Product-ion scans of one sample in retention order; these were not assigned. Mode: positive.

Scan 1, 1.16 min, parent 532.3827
MZ                    Relative intensity
===========================================
532.3804              100
515.3544              44
403.2336              15
277.2164              7
133.0841              4
233.1868              4
165.0934              4
221.1445              3
321.2454              3
209.1147              2
473.2204              2
121.0665              2
177.1160              2
89.0602               2
515.3071              2
471.3265              2
147.0804              1
367.1848              1
279.1597              1
113.1354              1
133.0919              1
473.1989              1
435.3569              1
175.1158              1
385.2824              1
93.0727               1
159.1198              1
133.1010              1

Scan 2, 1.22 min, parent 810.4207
MZ                    Relative intensity
===========================================
397.2009              100
616.1787              12
263.1292              8
810.4290              4
414.2289              3
119.0879              2
207.1000              2
157.0989              1
793.5269              1

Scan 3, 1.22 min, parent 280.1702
MZ                    Relative intensity
===========================================
150.0271              100
149.0237              91
206.0895              9
98.9759               8
121.0295              6
159.0342              6
201.0482              5
160.0013              5
202.0489              4
57.0737               4
122.0321              4
224.1031              4
205.0856              4
158.9978              3
99.9802               3
217.1018              2
220.0375              2
136.9324              2
160.0369              2
177.0117              2
94.0382               1
227.1742              1
220.0568              1
65.0405               1
93.0377               1
223.0975              1
123.0424              1

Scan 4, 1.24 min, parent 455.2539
MZ                    Relative intensity
===========================================
59.0628               100
455.2527              84
133.0627              3
59.0838               1

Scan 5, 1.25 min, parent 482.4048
MZ                    Relative intensity
===========================================
482.4018              100
184.0717              47
283.1796              45
447.1040              30
424.3434              25
89.0607               22
465.3894              15
133.0860              15
177.1122              13
465.2256              12
288.2950              9
429.0784              9
355.0647              8
281.0392              7
239.1545              6
207.0309              6
424.3657              6
100.1155              6
223.0582              4
104.1046              4
480.6642              3
424.3177              3
341.2560              3

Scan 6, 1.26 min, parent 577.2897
MZ                    Relative intensity
===========================================
577.2830              100
59.0637               19
195.0366              17
419.1860              15
456.9427              10
533.1218              6
516.9506              4
517.1721              4
472.1714              4
391.0261              3
173.0942              2
516.9217              1
471.0466              1
392.8297              1
374.9374              1

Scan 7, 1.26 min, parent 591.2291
MZ                    Relative intensity
===========================================
195.0361              100
532.2458              10
116.9684              7
59.0637               7
393.0856              7
337.0242              3
531.2568              2
449.1559              2
134.9782              2

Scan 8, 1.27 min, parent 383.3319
MZ                    Relative intensity
===========================================
383.3311              100
325.2270              38
133.0644              26
249.1104              13
231.1013              9
176.1071              9
366.3040              7
325.2884              7
130.9347              6
301.1418              5
260.9889              4
247.2419              4
187.1134              3
262.9059              3
59.0632               3
159.1294              3
322.9925              3
159.1090              3
348.2959              2
218.9564              2
135.1202              2
172.9790              2
240.9803              2
133.1066              2
233.1141              2
129.0703              2
202.9652              1
190.9890              1

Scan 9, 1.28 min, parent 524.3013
MZ                    Relative intensity
===========================================
339.2880              100
524.2952              66
506.2823              12
352.2813              11
481.2268              8
265.2511              3
155.0153              2
338.1968              2
383.2620              2
121.1022              2
465.2173              1
451.1762              1
106.0507              1
419.2597              1
283.0516              1
275.0736              1
81.0719               1

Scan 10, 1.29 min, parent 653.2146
MZ                    Relative intensity
===========================================
653.2165              100
59.0693               13
59.0613               10
486.9316              5

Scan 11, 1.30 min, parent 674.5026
MZ                    Relative intensity
===========================================
674.5031              100
503.3033              13
657.4836              12
133.0865              5
177.1085              3
614.2003              3
616.1897              2
89.0623               2
509.2064              2
614.1544              2
592.3588              2
544.1887              1
614.1761              1
243.2235              1
657.2913              1
657.3284              1
611.2357              1
287.2604              1
221.1389              1
616.1671              1

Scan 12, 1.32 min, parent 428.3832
MZ                    Relative intensity
===========================================
59.0625               100
411.1897              45
428.3835              38
333.2751              29
133.0642              24
119.0853              19
411.2584              13
411.3528              13
277.1377              5
263.1308              5

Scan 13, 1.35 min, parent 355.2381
MZ                    Relative intensity
===========================================
59.0631               100
355.2420              37
299.1414              23
73.0506               8
232.9857              7
338.2480              5
248.9401              5
109.1018              3
327.0398              3
320.2785              3
242.1037              2
221.1119              2
221.1287              2
190.9053              2
143.0834              2

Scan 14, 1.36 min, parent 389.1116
MZ                    Relative intensity
===========================================
195.0359              100
116.9681              33
371.0525              23
281.0511              18
223.0623              17
207.0335              17
225.0415              11
297.0807              7
134.9776              7
149.0434              6
355.0667              5
190.9994              2
167.0544              2
209.0120              2
268.9486              2
152.9896              2
177.0208              2
267.0006              1
265.0141              1
299.0616              1
371.1083              1
329.0028              1
329.0208              1

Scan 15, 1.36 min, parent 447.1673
MZ                    Relative intensity
===========================================
447.1724              100
391.1018              55
195.0354              35
253.0881              30
59.0625               27
391.1219              22
335.0423              22
411.2155              12
161.0370              11
342.9389              11
179.0455              8
147.1183              7
389.0590              6
280.8943              5
116.9710              5
371.0567              3

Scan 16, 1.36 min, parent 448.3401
MZ                    Relative intensity
===========================================
431.1741              100
448.3422              18
375.1129              18
223.0508              9
319.0498              6
335.1784              6
279.1151              5
271.2054              4
297.1213              2
243.0189              2
429.8002              2
267.0018              2
215.1443              1
205.0437              1
147.1161              1
241.0649              1
159.0809              1
413.1192              1
147.0196              1
413.1019              1
353.0738              1

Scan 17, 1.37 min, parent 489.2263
MZ                    Relative intensity
===========================================
489.2275              100
59.0641               30
415.2169              12
119.0853              10
472.2941              6
416.2227              6
472.2767              5
195.0311              2
59.0853               1

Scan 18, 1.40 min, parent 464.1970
MZ                    Relative intensity
===========================================
447.1674              100
391.1086              50
335.0404              30
464.2030              23
161.0355              18
371.2326              16
133.0873              9
362.7204              8
129.0137              7
460.2852              4
362.2298              4
177.1129              3
241.0568              2
133.0398              2
447.2041              2
179.0462              2
361.0103              2
89.0584               2
447.1166              2
161.0955              1

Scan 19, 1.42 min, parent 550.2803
MZ                    Relative intensity
===========================================
550.2845              100
533.2460              81
533.2723              76
119.0840              50
449.1518              38
393.0807              29
533.2142              21
195.0387              12
265.1096              11
477.2217              10
429.9337              9
356.1197              8
117.0645              7
129.0590              5
337.0271              4
79.0537               2

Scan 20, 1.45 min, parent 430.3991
MZ                    Relative intensity
===========================================
430.3996              100
59.0640               41
133.0694              11
279.1625              8
413.2000              7
372.0507              6
287.1661              6
285.1845              6
236.2270              5
392.3169              3
330.0312              3
119.0858              3
335.2604              1
269.1675              1

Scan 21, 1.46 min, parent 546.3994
MZ                    Relative intensity
===========================================
546.3983              100
529.3724              36
184.0739              13
403.2324              8
291.2316              7
133.0863              5
247.2067              4
529.2592              3
444.1669              3
89.0617               3
335.2539              3
177.1116              3
165.0921              2
209.1159              2
449.3915              2
121.0657              2
426.1511              2
315.1818              1
407.1774              1
511.1776              1
317.2554              1
485.3430              1
71.0891               1
528.3303              1
529.2006              1
459.2393              1
297.1727              1
147.0822              1

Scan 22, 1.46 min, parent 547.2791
MZ                    Relative intensity
===========================================
547.2755              100
59.0627               22
530.3790              10
195.0414              7
383.1403              6
119.0865              6
427.0073              5
184.0731              5
529.3729              5
425.1643              4
401.1512              3
133.0881              2
425.1413              2
292.2290              2
185.0741              2
404.2319              2
530.2773              1
221.1371              1
125.0109              1
487.0272              1
399.1673              1
133.0637              1
460.2527              1
313.0067              1
427.1254              1
291.2400              1
403.2479              1
291.2250              1

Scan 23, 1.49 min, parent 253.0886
MZ                    Relative intensity
===========================================
195.0364              100
116.9688              74
59.0635               44
253.0896              13
134.9811              6
152.9878              4
88.9385               3
114.9514              3
235.1425              2
59.0858               1
191.1054              1

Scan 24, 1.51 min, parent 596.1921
MZ                    Relative intensity
===========================================
579.1641              100
523.1038              47
596.1888              38
359.0763              12
415.1427              11
117.0109              8
493.0941              7
549.1432              6
467.0529              5
402.2052              3
467.0299              2
437.0272              2
579.2418              2
549.1644              2
147.0216              1
119.0856              1

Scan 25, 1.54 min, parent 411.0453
MZ                    Relative intensity
===========================================
217.0184              100
411.0437              31
59.0658               3
393.3167              3
232.9855              2

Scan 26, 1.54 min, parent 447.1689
MZ                    Relative intensity
===========================================
447.1672              100
195.0361              57
267.1629              44
253.0871              30
327.1836              22
285.1719              15
116.9669              13
223.0557              13
345.1922              8
259.0134              7
59.0634               7
391.1173              7
303.1937              5
335.0393              5
387.2058              5
371.0483              5
298.9703              5
389.0641              4
279.1079              4
147.1170              3
165.0364              3
83.0512               3
177.0285              3
256.0747              3
134.9726              3
343.0195              2
57.0730               2
134.9801              1

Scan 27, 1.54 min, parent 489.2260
MZ                    Relative intensity
===========================================
489.2262              100
237.0856              23
105.0686              20
383.1591              17
391.3410              15
119.0474              12
116.9707              10
105.0805              10
59.0635               7
392.3405              4
59.0718               1

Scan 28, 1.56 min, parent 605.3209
MZ                    Relative intensity
===========================================
605.3179              100
217.0172              15
411.0468              14
59.0632               10
195.0370              3
425.1601              2
253.0850              1
458.9787              1
443.1649              1
116.9680              1

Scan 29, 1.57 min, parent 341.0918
MZ                    Relative intensity
===========================================
341.0914              100
191.1508              15
152.0678              10
268.1597              9
221.0161              8

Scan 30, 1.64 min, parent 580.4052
MZ                    Relative intensity
===========================================
522.3546              100
184.0730              49
531.2691              11
580.3973              9
435.1596              5
119.0845              4
504.3372              3
133.0660              3
124.9979              3
149.0960              3
86.0999               3
397.2021              2
381.3065              2
563.3206              2
399.3130              2
386.2928              2

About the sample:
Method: positive ion mode
Run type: pooled QC
Project: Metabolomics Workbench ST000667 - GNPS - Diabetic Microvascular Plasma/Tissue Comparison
